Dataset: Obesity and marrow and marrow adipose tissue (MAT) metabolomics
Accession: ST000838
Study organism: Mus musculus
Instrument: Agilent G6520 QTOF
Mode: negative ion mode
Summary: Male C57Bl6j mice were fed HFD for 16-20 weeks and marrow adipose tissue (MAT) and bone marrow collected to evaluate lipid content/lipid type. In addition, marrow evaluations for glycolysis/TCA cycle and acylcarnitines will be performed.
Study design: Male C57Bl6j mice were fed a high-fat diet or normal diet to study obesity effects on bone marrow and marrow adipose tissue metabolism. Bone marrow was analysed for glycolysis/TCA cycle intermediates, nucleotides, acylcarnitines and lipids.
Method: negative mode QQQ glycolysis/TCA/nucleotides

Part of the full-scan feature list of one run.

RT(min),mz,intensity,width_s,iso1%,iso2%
2.46,321.214,1.5e3,11,-,-
2.46,673.174,1.4e3,7,41,31
2.46,263.059,1.2e3,37,-,-
2.46,479.190,9.3e2,8,-,-
2.48,337.209,1.6e3,9,-,-
2.48,367.220,1.0e3,9,-,-
2.48,290.909,9.4e2,14,-,-
2.49,269.249,9.3e2,19,-,-
2.49,411.116,7.8e2,14,-,-
2.51,323.195,1.3e3,8,-,-
2.51,317.096,8.9e2,8,-,-
2.52,285.103,1.5e3,12,-,-
2.52,397.229,1.3e3,7,-,-
2.52,349.209,7.6e2,6,-,-
2.52,193.056,7.4e2,14,-,-
2.54,330.976,1.6e3,20,-,-
2.56,367.361,9.6e2,12,-,-
2.57,180.995,1.1e3,15,-,-
2.57,313.911,9.7e2,53,-,-
2.57,381.377,9.0e2,9,-,-
2.57,299.206,8.3e2,8,-,-
2.59,316.067,1.3e3,45,-,-
2.59,365.033,8.5e2,13,-,-
2.59,591.147,8.2e2,7,-,-
2.61,341.038,8.1e2,18,-,-
2.61,157.124,7.4e2,36,-,-
2.62,285.095,1.6e3,5,-,-
2.62,303.230,7.6e2,21,-,-
2.64,193.068,8.3e2,7,-,-
2.64,341.269,8.1e2,9,-,-
2.64,503.275,8.0e2,21,-,-
2.66,339.329,1.1e3,9,-,-
2.66,280.984,9.4e2,10,-,-
2.66,111.002,7.7e2,18,-,-
2.67,330.981,1.3e3,11,-,-
2.67,119.024,1.2e3,33,-,-
2.67,317.093,1.2e3,11,-,-
2.67,485.141,8.5e2,9,-,-
2.67,470.259,7.6e2,23,-,-
2.69,299.202,1.3e3,8,-,-
